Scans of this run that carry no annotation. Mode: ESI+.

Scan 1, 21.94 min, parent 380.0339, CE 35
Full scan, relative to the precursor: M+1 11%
311.9216(100.0)

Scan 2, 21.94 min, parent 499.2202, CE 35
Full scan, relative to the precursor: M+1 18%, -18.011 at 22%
145.1122(6.3); 146.9245(11.2); 163.1643(14.4); 187.2011(11.3); 205.2134(17.7); 213.0668(6.0); 233.1694(53.3); 243.9745(6.8); 251.0931(63.8); 281.0976(18.0); 307.1383(59.2); 323.2064(11.4); 334.1776(5.9); 337.0798(22.0); 366.7705(10.1); 377.1142(10.1); 389.3587(10.2); 400.7229(8.0); 434.8838(7.6); 437.2137(38.4); 445.2012(17.2); 453.1172(57.6); 463.1351(41.8); 464.2905(6.0); 468.1243(7.0); 476.3364(15.3); 481.1966(100.0); 490.1828(8.7)

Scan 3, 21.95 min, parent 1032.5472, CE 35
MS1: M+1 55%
396.4567(7.5); 414.4120(10.4); 576.4321(8.0); 870.5261(4.0); 900.4634(9.8); 1014.4937(100.0)

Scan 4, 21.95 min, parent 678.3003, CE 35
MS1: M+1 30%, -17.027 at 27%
197.2365(5.3); 205.2102(20.7); 213.1447(6.1); 215.2138(26.0); 231.0777(23.7); 233.1906(95.7); 249.0653(54.0); 250.2010(5.9); 251.0944(23.7); 284.2594(4.7); 323.1668(12.3); 341.2382(17.2); 359.2184(7.9); 375.0712(4.0); 377.1093(11.2); 383.1339(4.8); 392.8863(16.9); 410.9081(9.7); 417.2136(6.0); 419.2204(33.3); 427.1437(18.7); 435.2275(4.5); 444.4205(8.4); 445.2177(28.2); 463.2503(100.0); 481.1468(47.1); 498.4565(4.4); 660.2437(15.7)

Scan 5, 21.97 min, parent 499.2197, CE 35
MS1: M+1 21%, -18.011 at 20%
184.8513(5.7); 205.2100(37.6); 213.0948(10.4); 231.0639(8.3); 233.0232(65.2); 244.8494(8.1); 249.2780(8.2); 251.1797(80.7); 284.8987(4.6); 307.1495(6.6); 323.2917(7.6); 332.2162(5.4); 337.2521(14.3); 369.1347(4.5); 377.0876(8.9); 385.1404(6.0); 391.7935(8.4); 417.4732(7.1); 418.6578(4.3); 437.0813(60.2); 445.0003(8.3); 453.2180(26.5); 455.2610(12.8); 456.3343(5.1); 463.0767(44.1); 481.0844(100.0); 482.1078(5.5); 489.7578(10.6)

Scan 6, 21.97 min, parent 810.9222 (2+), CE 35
308.3112(5.3); 665.8440(16.6); 666.4493(10.1); 671.3299(4.0); 679.7636(51.8); 680.3907(40.0); 681.0167(8.4); 722.6686(25.0); 723.4590(4.6); 727.7893(12.6); 736.2763(100.0); 737.0052(96.0); 788.0910(33.3); 789.0912(6.6); 792.8801(9.3); 793.5684(14.4); 801.5504(5.6); 994.4108(7.7); 1065.4944(14.1); 1066.5344(9.4); 1164.5591(30.2); 1165.5822(20.3); 1166.6453(5.1); 1221.5289(14.8); 1222.6265(6.8)

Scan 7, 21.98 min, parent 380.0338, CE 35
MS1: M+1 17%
311.9109(100.0)

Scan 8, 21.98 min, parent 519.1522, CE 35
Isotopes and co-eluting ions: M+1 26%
245.8825(15.2); 276.0962(12.8); 281.2072(23.9); 299.3199(12.7); 313.1386(17.3); 321.2711(34.8); 337.0770(25.3); 339.1359(82.1); 345.1895(56.0); 347.3876(13.9); 354.0881(14.7); 355.3184(24.2); 357.4258(24.6); 365.3051(19.2); 368.8102(24.3); 386.0929(21.0); 408.8051(28.7); 412.6674(20.8); 421.9756(19.9); 431.1196(27.5); 431.9171(17.2); 437.6841(19.7); 445.2460(18.1); 475.4330(20.1); 501.0127(100.0); 502.3834(21.8); 503.7074(30.0); 510.0234(18.2)

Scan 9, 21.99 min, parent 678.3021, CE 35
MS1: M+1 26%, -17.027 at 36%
205.1425(22.8); 213.0860(8.4); 215.0858(13.5); 230.9321(14.0); 233.1285(62.8); 249.0293(10.5); 251.0277(33.9); 313.1869(4.7); 323.1420(7.3); 341.2996(11.4); 359.1790(7.7); 377.0486(8.2); 383.1959(4.4); 419.1681(36.9); 427.2411(7.7); 435.2402(5.7); 445.2082(21.7); 463.1289(100.0); 480.9918(54.6); 660.0767(5.1)

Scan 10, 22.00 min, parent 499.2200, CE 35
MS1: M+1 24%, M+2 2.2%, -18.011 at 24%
187.1273(10.6); 205.0475(15.1); 207.0917(8.8); 213.1049(8.9); 231.1423(9.9); 233.0225(97.4); 250.9730(68.2); 266.1715(8.4); 331.6638(7.7); 337.2213(12.1); 341.1811(8.1); 354.2470(9.6); 361.4445(13.0); 389.8553(9.4); 399.8097(21.8); 402.7280(14.6); 417.0070(21.6); 426.3397(8.9); 435.2679(20.5); 437.2301(58.6); 452.9959(30.4); 463.0664(75.8); 469.0981(14.0); 471.3079(8.6); 472.4660(11.7); 477.1961(12.1); 481.2576(100.0); 490.0941(28.5)

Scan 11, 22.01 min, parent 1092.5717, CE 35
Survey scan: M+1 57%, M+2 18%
1032.4736(100.0); 1074.5042(8.3)

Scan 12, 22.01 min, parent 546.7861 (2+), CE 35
255.2486(40.7); 298.3509(44.3); 354.0461(25.6); 385.3264(29.9); 404.9801(40.3); 435.3452(30.6); 443.2778(20.6); 455.2970(29.2); 472.2431(27.8); 473.0976(24.1); 497.5023(38.9); 498.3671(48.6); 509.9987(25.4); 514.2142(45.0); 515.1636(20.5); 525.1622(42.8); 528.2338(47.4); 529.0867(45.5); 533.4246(100.0); 534.6036(55.0); 535.4172(17.7); 571.3804(16.1); 582.7330(15.3); 583.4968(15.3); 642.2910(39.2); 736.7827(57.1); 808.4611(21.1); 809.6116(19.3)

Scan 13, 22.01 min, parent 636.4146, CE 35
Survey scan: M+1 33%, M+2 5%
547.2789(9.5); 576.3915(100.0); 618.4024(4.5)

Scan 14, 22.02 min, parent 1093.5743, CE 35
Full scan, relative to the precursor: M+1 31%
1033.3890(100.0); 1075.5090(8.3)

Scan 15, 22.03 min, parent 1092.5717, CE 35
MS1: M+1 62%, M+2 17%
1032.4957(100.0); 1074.5789(7.7)

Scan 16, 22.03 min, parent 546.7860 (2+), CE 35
255.1536(50.0); 273.2497(54.1); 336.1582(28.5); 340.4177(35.3); 384.6412(25.0); 385.3161(87.8); 404.9385(38.2); 409.1772(41.0); 435.2645(78.9); 455.2186(21.9); 465.4297(18.8); 475.3224(34.7); 497.9702(100.0); 511.3180(28.0); 514.1818(47.1); 515.4211(21.9); 519.0731(26.2); 528.3515(79.2); 529.3309(24.9); 533.4379(84.7); 534.3438(20.2); 535.0327(52.7); 571.2808(42.6); 583.1310(24.9); 583.8124(19.1); 642.4803(31.1); 737.0961(27.2); 994.5588(22.8)

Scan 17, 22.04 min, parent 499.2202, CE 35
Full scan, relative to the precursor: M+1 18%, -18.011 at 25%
163.0865(20.5); 173.2034(25.5); 187.1790(17.2); 213.2429(38.1); 231.1991(18.6); 249.1495(13.1); 250.9668(100.0); 323.3682(90.8); 328.9999(14.7); 335.1212(15.1); 336.2882(14.6); 337.2760(46.8); 352.9491(13.6); 354.2840(15.6); 390.6510(36.3); 419.4750(18.0); 431.3309(34.4); 435.4183(28.0); 437.2129(29.3); 441.2398(16.5); 453.2148(84.3); 469.1230(35.8); 469.7901(43.0); 480.7796(39.0); 481.4383(78.0); 482.2932(30.2); 487.2616(24.2); 489.3567(28.0)

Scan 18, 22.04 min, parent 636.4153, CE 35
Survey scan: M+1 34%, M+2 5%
547.3157(9.4); 576.4293(100.0); 618.4755(4.1)

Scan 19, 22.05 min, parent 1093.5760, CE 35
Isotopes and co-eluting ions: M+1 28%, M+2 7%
1032.6368(13.9); 1033.4302(100.0); 1075.6155(9.3)

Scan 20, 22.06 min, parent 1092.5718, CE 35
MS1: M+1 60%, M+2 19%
1032.4191(100.0); 1074.5297(7.9)

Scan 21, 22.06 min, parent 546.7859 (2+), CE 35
255.2888(49.1); 273.2576(15.6); 336.1742(19.4); 354.1465(17.8); 385.3292(21.6); 404.9775(17.7); 415.1682(12.2); 432.2335(25.0); 435.2425(46.2); 472.1629(26.0); 483.6824(12.4); 484.3339(13.7); 498.0104(100.0); 509.8984(13.2); 511.3030(12.3); 528.2089(27.6); 529.3112(18.2); 533.0910(46.2); 533.8443(59.3); 534.9748(36.3); 571.3443(35.6); 582.6418(18.7); 583.7067(26.6); 642.4265(28.5); 736.4897(31.3); 737.4850(13.6); 744.8027(18.9); 808.3953(18.1)

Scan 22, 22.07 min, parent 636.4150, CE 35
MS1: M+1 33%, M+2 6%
547.2556(9.2); 576.3914(100.0); 618.3660(4.2)

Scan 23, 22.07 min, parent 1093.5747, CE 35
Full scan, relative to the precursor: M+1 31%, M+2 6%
1032.7705(15.4); 1033.4978(100.0); 1075.5470(10.4)

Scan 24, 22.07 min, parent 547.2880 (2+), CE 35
255.1771(95.8); 273.3530(44.1); 275.1508(21.6); 354.9059(24.0); 367.2219(17.6); 385.2577(28.1); 405.2526(34.8); 406.3104(18.3); 435.2781(100.0); 467.3685(13.0); 471.9886(18.5); 473.3345(16.7); 474.0874(13.3); 484.6243(12.0); 498.0676(45.1); 499.0818(32.5); 529.3301(36.0); 533.4357(33.7); 534.3845(13.9); 535.2236(30.2); 574.7133(20.4); 575.9055(15.0); 583.6117(28.0); 625.0989(13.0); 643.5982(11.9); 644.6063(13.5); 736.7695(22.7); 737.6149(16.1)

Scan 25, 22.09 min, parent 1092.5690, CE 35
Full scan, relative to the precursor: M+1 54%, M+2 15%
1032.4816(100.0); 1074.5613(7.7)

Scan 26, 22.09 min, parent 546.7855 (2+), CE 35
336.1846(24.9); 354.1969(48.1); 355.2988(19.1); 404.9734(43.6); 405.8062(24.1); 472.1741(41.1); 489.4452(27.7); 491.2409(27.9); 496.3979(20.6); 497.8684(33.6); 498.5247(70.0); 510.4528(25.7); 524.8019(53.0); 528.1628(28.1); 533.4452(100.0); 534.4346(28.7); 535.2383(31.7); 571.2311(39.6); 572.3287(20.3); 583.0037(62.5); 583.7837(21.3); 642.2838(75.8); 643.3222(29.2); 680.3471(31.6); 681.2141(21.7); 736.6730(98.5); 808.4261(32.6); 829.2543(23.4)

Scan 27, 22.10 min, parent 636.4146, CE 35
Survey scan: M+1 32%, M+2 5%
547.3182(10.0); 576.4066(100.0); 618.3721(4.4)

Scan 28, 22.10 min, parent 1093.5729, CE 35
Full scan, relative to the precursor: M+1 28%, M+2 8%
1033.4398(100.0); 1075.4985(8.2)

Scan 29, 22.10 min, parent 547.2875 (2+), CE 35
255.1375(64.8); 337.0123(17.6); 355.2001(75.2); 367.3137(24.1); 404.6071(51.1); 415.6146(15.8); 435.1104(100.0); 437.7365(17.3); 447.4598(16.9); 482.3836(17.8); 490.1297(20.7); 492.0862(15.1); 497.8825(56.0); 498.6027(35.8); 520.2764(15.2); 529.1257(46.4); 533.5067(32.4); 534.4814(38.4); 535.3820(51.4); 536.0439(51.7); 538.0750(22.8); 583.1403(19.8); 642.3084(24.7); 643.2429(16.6); 680.0385(19.9); 737.1517(56.0); 737.9928(36.7); 745.0953(23.6)

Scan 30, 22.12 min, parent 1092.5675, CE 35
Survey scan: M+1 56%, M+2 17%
1032.4388(100.0); 1074.4736(7.7)

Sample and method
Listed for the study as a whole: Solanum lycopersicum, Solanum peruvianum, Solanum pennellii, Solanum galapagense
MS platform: LTQ-FT (Thermo Fisher Scientific)
Sample: cultivar: LA1777; tissue: fruit; organism: Solanum habrochaites
Title: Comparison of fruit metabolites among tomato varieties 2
